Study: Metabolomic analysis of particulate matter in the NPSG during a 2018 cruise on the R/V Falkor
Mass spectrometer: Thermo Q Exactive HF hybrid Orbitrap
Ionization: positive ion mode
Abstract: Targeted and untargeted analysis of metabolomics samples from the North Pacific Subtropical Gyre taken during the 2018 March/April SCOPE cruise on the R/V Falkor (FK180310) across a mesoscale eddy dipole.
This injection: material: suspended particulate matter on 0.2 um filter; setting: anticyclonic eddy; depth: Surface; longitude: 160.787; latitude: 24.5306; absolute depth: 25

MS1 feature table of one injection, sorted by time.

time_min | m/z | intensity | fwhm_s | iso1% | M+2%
20.23 | 147.998 | 8.8e4 | 6 | - | -
20.25 | 360.896 | 1.2e5 | 35 | - | -
20.26 | 644.840 | 1.3e5 | 9 | - | -
20.28 | 686.830 | 1.3e5 | 13 | - | -
20.28 | 743.749 | 8.5e4 | 9 | - | -
20.29 | 234.077 | 1.0e5 | 38 | - | -
20.31 | 622.357 | 2.1e5 | 6 | - | -
20.31 | 386.875 | 1.2e5 | 14 | - | -
20.31 | 125.071 | 7.8e4 | 5 | - | -
20.32 | 119.090 | 1.0e5 | 6 | - | -
20.34 | 799.779 | 1.5e5 | 5 | - | -
20.34 | 697.322 | 1.4e5 | 24 | - | -
20.34 | 505.839 | 1.2e5 | 11 | - | -
20.35 | 602.348 | 1.6e5 | 24 | - | -
20.35 | 295.152 | 1.4e5 | 7 | - | -
20.35 | 267.121 | 1.1e5 | 9 | - | -
20.35 | 348.877 | 1.0e5 | 8 | - | -
20.35 | 848.717 | 9.3e4 | 4 | - | -
20.37 | 253.962 | 1.3e5 | 29 | - | -
20.37 | 128.817 | 1.2e5 | 12 | - | -
20.37 | 761.793 | 1.1e5 | 12 | - | -
20.37 | 141.091 | 1.0e5 | 8 | - | -
20.38 | 359.894 | 1.2e5 | 9 | - | -
20.38 | 202.180 | 1.1e5 | 4 | - | -
20.40 | 526.833 | 2.3e5 | 11 | - | -
20.40 | 444.855 | 1.7e5 | 16 | - | -
20.40 | 706.840 | 1.7e5 | 13 | - | -
20.40 | 291.887 | 1.5e5 | 35 | - | -
20.40 | 594.833 | 1.3e5 | 26 | - | -
20.40 | 647.780 | 1.3e5 | 11 | - | -
20.40 | 664.849 | 1.1e5 | 9 | - | -
20.41 | 374.892 | 2.4e5 | 36 | - | -
20.41 | 567.842 | 1.7e5 | 5 | - | -
20.41 | 168.065 | 1.0e5 | 7 | - | -
20.42 | 610.802 | 2.1e5 | 23 | - | -
20.42 | 690.809 | 1.9e5 | 10 | - | -
20.42 | 666.319 | 1.2e5 | 9 | - | -
20.42 | 196.941 | 1.1e5 | 10 | - | -
20.42 | 482.821 | 1.1e5 | 8 | - | -
20.42 | 832.814 | 1.0e5 | 11 | - | -
20.44 | 186.918 | 1.9e5 | 32 | - | -
20.44 | 128.846 | 1.7e5 | 4 | - | -
20.44 | 234.077 | 1.3e5 | 7 | - | -
20.44 | 61.975 | 9.1e4 | 8 | - | -
20.45 | 726.789 | 2.0e5 | 28 | - | -
20.45 | 227.293 | 1.8e5 | 10 | - | -
20.45 | 758.723 | 1.5e5 | 20 | - | -
20.45 | 593.328 | 8.3e4 | 5 | - | -
20.47 | 671.834 | 2.6e5 | 49 | - | -
20.47 | 750.301 | 1.6e5 | 18 | - | -
20.48 | 762.764 | 1.9e5 | 12 | - | -
20.48 | 892.780 | 1.7e5 | 30 | - | -
20.48 | 166.046 | 8.7e4 | 7 | - | -
20.50 | 237.110 | 1.6e5 | 70 | - | -
20.50 | 125.071 | 9.4e4 | 8 | - | -
20.51 | 664.789 | 1.5e5 | 28 | - | -
20.51 | 372.830 | 1.3e5 | 12 | - | -
20.51 | 242.910 | 1.2e5 | 12 | - | -
20.51 | 589.823 | 1.1e5 | 7 | - | -
20.51 | 677.774 | 1.1e5 | 5 | - | -
20.51 | 448.864 | 1.1e5 | 5 | - | -
20.53 | 74.061 | 1.9e5 | 421 | - | -
20.53 | 266.865 | 1.5e5 | 29 | - | -
20.53 | 642.807 | 1.5e5 | 16 | - | -
20.53 | 128.875 | 1.1e5 | 15 | - | -
20.54 | 436.841 | 2.9e5 | 32 | - | -
20.54 | 330.876 | 2.7e5 | 36 | - | -
20.54 | 60.064 | 1.1e5 | 23 | - | -
20.54 | 683.328 | 9.8e4 | 9 | - | -
20.56 | 598.842 | 2.5e5 | 42 | - | -
20.56 | 458.875 | 2.5e5 | 44 | - | -
20.56 | 631.815 | 2.3e5 | 20 | - | -
20.56 | 477.841 | 2.1e5 | 31 | - | -
20.56 | 706.778 | 1.6e5 | 14 | - | -
20.56 | 566.838 | 1.3e5 | 17 | - | -
20.57 | 609.833 | 2.7e5 | 42 | - | -
20.57 | 160.901 | 2.6e5 | 21 | - | -
20.57 | 780.713 | 1.9e5 | 24 | - | -
20.57 | 567.842 | 1.9e5 | 9 | - | -
20.57 | 306.858 | 1.9e5 | 28 | - | -
20.57 | 781.801 | 1.8e5 | 25 | - | -
20.57 | 690.809 | 1.6e5 | 9 | - | -
20.57 | 93.022 | 1.5e5 | 29 | - | -
20.57 | 336.871 | 1.5e5 | 24 | - | -
20.57 | 248.931 | 1.5e5 | 27 | - | -
20.59 | 662.816 | 2.9e5 | 39 | - | -
20.59 | 736.747 | 1.9e5 | 52 | - | -
20.59 | 842.710 | 1.7e5 | 16 | - | -
20.59 | 881.789 | 1.6e5 | 15 | - | -
20.59 | 692.749 | 1.3e5 | 41 | - | -
20.60 | 878.785 | 2.4e5 | 20 | - | -
20.60 | 872.770 | 2.3e5 | 26 | - | -
20.60 | 697.822 | 1.9e5 | 8 | - | -
20.60 | 848.718 | 1.8e5 | 11 | - | -
20.60 | 776.765 | 1.6e5 | 24 | - | -
20.60 | 139.095 | 1.5e5 | 19 | - | -
20.60 | 180.044 | 1.4e5 | 22 | - | -
20.60 | 84.964 | 1.3e5 | 19 | - | -
20.62 | 792.293 | 2.1e5 | 20 | - | -
20.62 | 129.062 | 1.9e5 | 31 | - | -
20.62 | 798.748 | 1.5e5 | 28 | - | -
20.62 | 725.318 | 1.4e5 | 12 | - | -
20.63 | 94.547 | 1.9e5 | 6 | - | -
20.63 | 633.783 | 1.7e5 | 12 | - | -
20.63 | 149.023 | 1.5e5 | 26 | - | -
20.63 | 316.921 | 1.1e5 | 8 | - | -
20.65 | 128.845 | 2.1e5 | 17 | - | -
20.65 | 846.748 | 1.5e5 | 7 | - | -
20.65 | 359.895 | 9.4e4 | 5 | - | -
20.66 | 608.777 | 2.7e5 | 50 | - | -
20.66 | 799.779 | 2.6e5 | 11 | - | -
20.66 | 292.883 | 2.4e5 | 33 | - | -
20.66 | 358.854 | 2.4e5 | 41 | - | -
20.66 | 767.309 | 1.7e5 | 29 | - | -
20.66 | 202.180 | 1.5e5 | 14 | - | -
20.66 | 820.729 | 1.3e5 | 22 | - | -
20.66 | 774.794 | 1.2e5 | 14 | - | -
20.68 | 674.748 | 2.8e5 | 33 | - | -
20.68 | 773.754 | 1.6e5 | 14 | - | -
20.68 | 810.770 | 1.6e5 | 24 | - | -
20.68 | 438.833 | 1.5e5 | 12 | - | -
20.69 | 620.824 | 2.3e5 | 27 | - | -
20.69 | 227.297 | 1.6e5 | 15 | - | -
20.69 | 315.937 | 1.4e5 | 31 | - | -
20.69 | 768.779 | 1.3e5 | 27 | - | -
20.69 | 532.834 | 1.3e5 | 4 | - | -
20.69 | 112.087 | 1.0e5 | 7 | - | -
20.69 | 543.860 | 1.0e5 | 7 | - | -
20.69 | 186.912 | 9.4e4 | 10 | - | -
20.69 | 273.737 | 8.4e4 | 5 | - | -
20.71 | 629.843 | 2.5e5 | 27 | - | -
20.71 | 586.784 | 2.2e5 | 48 | - | -
20.71 | 782.737 | 1.7e5 | 48 | - | -
20.71 | 589.825 | 1.4e5 | 14 | - | -
20.71 | 139.123 | 1.4e5 | 9 | - | -
20.71 | 852.760 | 1.3e5 | 5 | - | -
20.72 | 673.806 | 2.5e5 | 36 | - | -
20.72 | 637.795 | 2.3e5 | 4 | - | -
20.72 | 129.062 | 2.1e5 | 25 | - | -
20.72 | 604.318 | 1.6e5 | 10 | - | -
20.72 | 116.071 | 9.7e4 | 6 | - | -
20.73 | 881.788 | 2.1e5 | 46 | - | -
20.73 | 571.347 | 9.6e4 | 4 | - | -
20.75 | 874.804 | 1.8e5 | 14 | - | -
20.75 | 837.727 | 1.8e5 | 4 | - | -
20.75 | 731.759 | 1.3e5 | 10 | - | -
20.76 | 80.954 | 1.9e5 | 41 | - | -
20.78 | 622.797 | 2.6e5 | 7 | - | -
20.78 | 809.299 | 2.2e5 | 15 | - | -
20.78 | 611.804 | 2.2e5 | 26 | - | -
20.79 | 194.118 | 1.8e5 | 18 | - | -
20.79 | 360.922 | 1.4e5 | 24 | - | -
20.79 | 93.022 | 1.4e5 | 5 | - | -
20.79 | 845.275 | 1.4e5 | 8 | - | -
20.79 | 254.913 | 1.3e5 | 9 | - | -
20.81 | 757.789 | 2.5e5 | 30 | - | -
20.81 | 615.311 | 1.0e5 | 8 | - | -
20.82 | 253.105 | 2.1e5 | 29 | - | -
20.82 | 73.532 | 1.5e5 | 38 | - | -
20.82 | 209.942 | 1.3e5 | 14 | - | -
20.84 | 684.796 | 2.3e5 | 49 | - | -
20.84 | 567.842 | 1.9e5 | 16 | - | -
20.84 | 531.834 | 1.9e5 | 5 | - | -
20.84 | 152.948 | 1.6e5 | 25 | - | -
20.84 | 834.785 | 1.4e5 | 6 | - | -
20.84 | 505.840 | 1.3e5 | 19 | - | -
20.84 | 675.779 | 1.3e5 | 10 | - | -
20.87 | 613.338 | 1.7e5 | 29 | - | -
20.87 | 865.786 | 1.4e5 | 9 | - | -
20.87 | 87.092 | 1.2e5 | 9 | - | -
20.88 | 213.939 | 2.3e5 | 19 | - | -
20.88 | 792.294 | 1.8e5 | 4 | - | -
20.88 | 202.917 | 8.8e4 | 8 | - | -
20.90 | 726.788 | 2.1e5 | 16 | - | -
20.90 | 784.741 | 1.6e5 | 24 | - | -
20.90 | 774.793 | 1.1e5 | 6 | - | -
20.91 | 128.877 | 1.5e5 | 8 | - | -
20.91 | 235.850 | 1.2e5 | 10 | - | -
20.93 | 622.857 | 1.3e5 | 12 | - | -
20.93 | 186.918 | 1.2e5 | 5 | - | -
20.94 | 719.302 | 1.5e5 | 13 | - | -
20.94 | 767.808 | 1.3e5 | 20 | - | -
20.94 | 778.300 | 1.3e5 | 6 | - | -
20.94 | 582.339 | 1.1e5 | 11 | - | -
20.96 | 655.330 | 2.1e5 | 31 | - | -
20.96 | 841.770 | 2.1e5 | 33 | - | -
20.96 | 110.071 | 1.5e5 | 12 | - | -
20.97 | 706.841 | 2.3e5 | 24 | - | -
20.97 | 359.895 | 1.2e5 | 17 | - | -
20.99 | 546.794 | 2.5e5 | 17 | - | -
20.99 | 715.797 | 2.2e5 | 67 | - | -
20.99 | 426.852 | 1.4e5 | 9 | - | -
20.99 | 242.914 | 1.2e5 | 9 | - | -
21.00 | 851.289 | 1.5e5 | 5 | - | -
21.00 | 589.823 | 1.4e5 | 12 | - | -
21.00 | 845.275 | 1.3e5 | 7 | - | -
21.01 | 103.051 | 2.8e5 | 11 | - | -
21.01 | 129.030 | 2.1e5 | 4 | - | -
21.01 | 647.780 | 1.6e5 | 10 | - | -
21.01 | 444.905 | 1.3e5 | 13 | - | -
